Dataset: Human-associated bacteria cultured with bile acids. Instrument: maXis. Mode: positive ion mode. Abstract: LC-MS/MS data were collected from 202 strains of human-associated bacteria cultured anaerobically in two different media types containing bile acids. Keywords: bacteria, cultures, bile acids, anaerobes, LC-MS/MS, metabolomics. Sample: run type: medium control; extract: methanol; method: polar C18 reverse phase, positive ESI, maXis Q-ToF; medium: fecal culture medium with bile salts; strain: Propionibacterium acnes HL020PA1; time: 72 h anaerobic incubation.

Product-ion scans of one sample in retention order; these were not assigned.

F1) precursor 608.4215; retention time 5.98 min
135.116 (0.046); 339.272 (0.087); 357.278 (1.000); 358.283 (0.360); 413.237 (0.048); 431.246 (0.223); 449.259 (0.350); 450.264 (0.064); 467.265 (0.146); 468.277 (0.049)

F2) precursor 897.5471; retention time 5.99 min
226.955 (0.107); 437.261 (0.284); 438.270 (0.114); 487.264 (0.100); 500.257 (0.102); 505.240 (0.139); 561.785 (0.100); 851.538 (1.000); 852.536 (0.773); 853.541 (0.193)

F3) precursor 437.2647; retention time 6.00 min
123.065 (0.143); 140.971 (0.124); 144.101 (0.138); 179.068 (0.121); 201.163 (0.116); 209.161 (0.114); 222.153 (0.121); 303.125 (0.109); 433.262 (0.126); 437.263 (1.000)

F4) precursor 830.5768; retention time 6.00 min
184.073 (0.285); 415.279 (0.046); 416.283 (0.034); 437.192 (0.119); 437.264 (1.000); 438.192 (0.032); 438.265 (0.251); 439.272 (0.076); 830.569 (0.039)

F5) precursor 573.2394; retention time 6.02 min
116.069 (0.049); 165.056 (0.055); 264.266 (0.057); 325.873 (0.055); 437.264 (1.000); 438.270 (0.220); 455.261 (0.063); 506.261 (0.135); 509.232 (0.055); 531.204 (0.066)

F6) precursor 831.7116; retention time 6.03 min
124.999 (0.075); 184.073 (1.000); 185.078 (0.164); 200.949 (0.072); 226.949 (0.083); 437.139 (0.062); 437.265 (0.945); 438.269 (0.289); 455.274 (0.106); 573.230 (0.059)

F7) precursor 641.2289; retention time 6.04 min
158.963 (0.112); 264.109 (0.160); 301.181 (0.126); 437.264 (1.000); 438.273 (0.198); 505.249 (0.217); 506.258 (0.382); 574.250 (0.193); 609.881 (0.118); 617.222 (0.118)

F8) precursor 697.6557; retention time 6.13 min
200.953 (0.094); 220.944 (0.084); 226.953 (0.219); 298.227 (0.100); 354.896 (0.111); 360.323 (1.000); 361.324 (0.389); 614.796 (0.111); 636.665 (0.111); 651.128 (0.112)

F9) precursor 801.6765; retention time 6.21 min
90.975 (0.117); 144.065 (0.085); 184.076 (1.000); 200.954 (0.160); 250.097 (0.093); 262.933 (0.093); 458.863 (0.089); 494.872 (0.085); 668.815 (0.098); 752.762 (0.082)

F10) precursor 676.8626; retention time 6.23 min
80.947 (0.131); 158.964 (0.121); 174.954 (0.154); 200.951 (1.000); 226.955 (0.154); 282.908 (0.114); 336.922 (0.402); 337.059 (0.146); 339.188 (0.116); 609.303 (0.129)

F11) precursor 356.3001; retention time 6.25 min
105.068 (0.775); 115.064 (0.675); 121.100 (0.625); 133.102 (0.650); 151.077 (0.700); 201.169 (0.600); 221.154 (0.888); 229.167 (0.737); 237.144 (0.625); 275.203 (1.000)

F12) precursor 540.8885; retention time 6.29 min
90.975 (0.095); 128.084 (0.090); 179.074 (0.108); 200.952 (1.000); 264.262 (0.205); 278.107 (0.102); 288.851 (0.117); 336.876 (0.099); 336.924 (0.108); 493.291 (0.099)

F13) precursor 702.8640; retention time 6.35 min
90.978 (0.170); 123.083 (0.106); 184.074 (0.523); 216.922 (0.137); 226.952 (1.000); 252.877 (0.108); 322.273 (0.096); 361.329 (0.153); 362.920 (0.134); 374.898 (0.122)

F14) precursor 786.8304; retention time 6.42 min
158.968 (0.087); 184.072 (1.000); 200.952 (0.170); 226.949 (0.085); 242.937 (0.088); 266.983 (0.073); 310.930 (0.286); 336.928 (0.095); 446.898 (0.087); 527.350 (0.069)

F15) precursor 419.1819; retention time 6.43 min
82.947 (0.079); 133.101 (0.085); 173.130 (0.076); 203.041 (0.072); 207.175 (0.092); 321.148 (0.207); 349.061 (0.106); 360.314 (0.088); 417.269 (0.079); 419.182 (1.000)

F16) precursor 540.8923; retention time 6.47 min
90.978 (0.186); 95.085 (0.094); 140.054 (0.102); 200.951 (1.000); 207.008 (0.102); 264.272 (0.380); 265.262 (0.148); 282.274 (0.085); 307.109 (0.103); 462.265 (0.102)

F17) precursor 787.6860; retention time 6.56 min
124.999 (0.177); 174.952 (0.212); 184.074 (1.000); 185.082 (0.100); 200.949 (0.179); 226.955 (0.151); 242.942 (0.149); 310.933 (0.168); 320.859 (0.091); 378.912 (0.140)

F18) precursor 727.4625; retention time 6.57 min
160.969 (0.109); 184.071 (0.222); 191.033 (0.106); 226.950 (0.183); 320.865 (0.410); 352.919 (0.136); 590.524 (0.104); 666.481 (0.119); 725.564 (0.119); 727.458 (1.000)

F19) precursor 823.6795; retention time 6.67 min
158.962 (0.179); 184.073 (1.000); 484.895 (0.124); 640.608 (0.481); 641.569 (0.106); 641.606 (0.114); 764.595 (0.350); 765.586 (0.114); 766.598 (0.175); 784.600 (0.105)

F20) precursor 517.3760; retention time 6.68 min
115.024 (0.983); 128.956 (0.724); 158.966 (0.810); 219.099 (0.948); 261.263 (0.655); 264.267 (0.690); 312.976 (1.000); 328.210 (0.759); 514.510 (0.672); 515.274 (0.707)

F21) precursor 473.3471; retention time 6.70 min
90.981 (0.143); 189.052 (0.090); 200.948 (0.425); 201.952 (0.117); 204.069 (0.147); 212.240 (0.094); 232.920 (0.097); 336.983 (0.094); 362.357 (0.103); 473.346 (1.000)

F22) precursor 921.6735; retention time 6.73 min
200.956 (0.177); 310.928 (0.125); 378.915 (0.204); 670.617 (0.163); 671.616 (0.141); 794.595 (0.364); 795.611 (0.247); 796.596 (0.173); 853.679 (1.000); 854.691 (0.317)

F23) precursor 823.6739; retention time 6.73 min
184.073 (1.000); 185.076 (0.151); 226.954 (0.258); 336.927 (0.074); 352.906 (0.081); 420.902 (0.108); 640.604 (0.294); 641.599 (0.226); 764.595 (0.173); 765.593 (0.208)

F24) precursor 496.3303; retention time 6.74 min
90.977 (0.759); 158.966 (1.000); 200.953 (0.165); 201.154 (0.138); 224.027 (0.120); 226.950 (0.855); 264.152 (0.114); 312.133 (0.107); 409.215 (0.111); 496.333 (0.345)

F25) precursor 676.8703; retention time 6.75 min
200.952 (1.000); 226.950 (0.189); 252.269 (0.050); 268.939 (0.083); 336.928 (0.386); 338.927 (0.187); 404.928 (0.128); 426.832 (0.060); 478.267 (0.055); 515.293 (0.057)

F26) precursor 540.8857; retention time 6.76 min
184.886 (0.083); 200.953 (1.000); 226.959 (0.087); 256.261 (0.344); 258.279 (0.064); 264.262 (0.069); 283.264 (0.138); 284.296 (0.130); 311.299 (0.167); 312.296 (0.085)

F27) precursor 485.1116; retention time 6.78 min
80.948 (0.333); 102.090 (0.216); 109.104 (0.159); 145.103 (0.184); 147.005 (0.162); 229.234 (0.229); 277.144 (0.136); 283.260 (0.330); 482.285 (0.270); 485.113 (1.000)

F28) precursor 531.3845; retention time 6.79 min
111.081 (0.099); 158.971 (0.077); 190.945 (0.085); 220.811 (0.077); 283.262 (0.897); 284.265 (0.289); 330.806 (0.086); 529.503 (0.099); 529.565 (0.080); 531.387 (1.000)

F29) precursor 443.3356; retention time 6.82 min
90.973 (0.096); 147.066 (0.103); 166.075 (0.087); 175.039 (0.101); 212.235 (0.163); 284.852 (0.091); 376.323 (0.142); 377.327 (0.099); 388.185 (0.082); 443.329 (1.000)

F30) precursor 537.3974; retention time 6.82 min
128.954 (0.167); 200.953 (1.000); 256.263 (0.578); 264.267 (0.275); 282.281 (0.192); 283.277 (0.153); 284.297 (0.498); 311.300 (0.300); 535.327 (0.173); 537.400 (0.469)

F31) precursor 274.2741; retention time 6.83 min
88.073 (0.086); 102.091 (0.155); 106.088 (0.137); 148.088 (0.086); 169.101 (0.076); 212.239 (0.090); 254.249 (0.098); 255.266 (0.114); 256.268 (0.200); 274.277 (1.000)

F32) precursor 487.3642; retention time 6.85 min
83.062 (0.123); 90.976 (0.117); 135.122 (0.042); 194.955 (0.031); 330.958 (0.032); 377.247 (0.040); 387.323 (0.033); 484.478 (0.038); 485.379 (0.039); 487.360 (1.000)

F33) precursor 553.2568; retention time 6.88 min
151.032 (0.023); 216.922 (0.059); 264.275 (0.024); 347.197 (0.028); 419.186 (0.078); 437.260 (0.035); 550.624 (0.125); 551.354 (0.044); 551.635 (0.068); 553.254 (1.000)

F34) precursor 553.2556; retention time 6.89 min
184.892 (0.030); 216.109 (0.020); 226.948 (0.027); 264.275 (0.030); 298.342 (0.034); 419.189 (0.112); 550.627 (0.116); 551.385 (0.021); 551.637 (0.050); 553.255 (1.000)

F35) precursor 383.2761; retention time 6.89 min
90.977 (0.105); 144.958 (0.105); 163.070 (0.092); 164.106 (0.073); 182.889 (0.085); 193.138 (0.088); 199.056 (0.063); 235.132 (0.051); 315.186 (0.080); 383.273 (1.000)

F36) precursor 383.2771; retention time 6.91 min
158.096 (0.067); 159.041 (0.088); 163.968 (0.062); 209.089 (0.076); 241.111 (0.062); 282.052 (0.071); 306.350 (0.090); 321.101 (0.071); 381.202 (0.058); 383.274 (1.000)

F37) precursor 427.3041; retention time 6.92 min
90.976 (0.956); 158.964 (1.000); 167.105 (0.081); 189.015 (0.073); 207.139 (0.067); 226.954 (0.216); 229.205 (0.073); 273.192 (0.065); 425.288 (0.111); 427.303 (0.604)

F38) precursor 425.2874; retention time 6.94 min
107.051 (0.258); 125.011 (0.245); 150.996 (0.294); 180.976 (0.264); 184.068 (0.245); 184.891 (0.644); 286.988 (0.245); 315.119 (0.423); 357.145 (1.000); 425.291 (0.583)

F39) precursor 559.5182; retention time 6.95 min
82.945 (0.081); 83.061 (0.065); 128.951 (0.083); 158.965 (0.123); 200.953 (0.093); 226.950 (0.087); 238.929 (0.080); 311.292 (0.086); 357.144 (0.091); 559.518 (1.000)

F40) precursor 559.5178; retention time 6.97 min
80.946 (0.046); 82.945 (0.053); 83.061 (0.049); 90.979 (0.055); 216.918 (0.055); 226.953 (0.070); 283.260 (0.084); 311.295 (0.084); 357.156 (0.103); 559.516 (1.000)

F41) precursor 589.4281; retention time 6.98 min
90.983 (0.175); 123.115 (0.114); 175.037 (0.112); 184.888 (0.151); 250.173 (0.158); 252.878 (0.592); 320.863 (0.164); 575.345 (0.132); 586.393 (0.127); 589.430 (1.000)

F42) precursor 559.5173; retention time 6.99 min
80.949 (0.084); 158.965 (0.089); 216.931 (0.048); 226.953 (0.094); 283.263 (0.083); 311.296 (0.149); 312.295 (0.052); 357.152 (0.059); 556.529 (0.053); 559.515 (1.000)

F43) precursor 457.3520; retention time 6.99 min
109.104 (0.039); 119.086 (0.042); 184.892 (0.168); 185.887 (0.039); 191.174 (0.051); 202.098 (0.054); 251.080 (0.043); 252.873 (0.072); 345.177 (0.039); 457.349 (1.000)

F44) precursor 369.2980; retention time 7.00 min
91.062 (0.108); 101.060 (0.093); 121.098 (0.089); 178.095 (0.103); 181.160 (0.096); 284.297 (0.117); 303.313 (0.100); 367.212 (0.172); 367.256 (0.086); 369.299 (1.000)

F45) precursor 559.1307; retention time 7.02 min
90.978 (0.117); 158.963 (0.111); 218.925 (0.048); 226.951 (0.064); 283.266 (0.121); 284.267 (0.053); 311.297 (0.285); 312.299 (0.063); 357.147 (0.105); 559.130 (1.000)

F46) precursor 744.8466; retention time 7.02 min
83.062 (0.119); 184.074 (0.365); 200.953 (1.000); 226.952 (0.151); 270.979 (0.065); 336.856 (0.054); 336.925 (0.331); 404.910 (0.163); 607.558 (0.052); 742.992 (0.057)
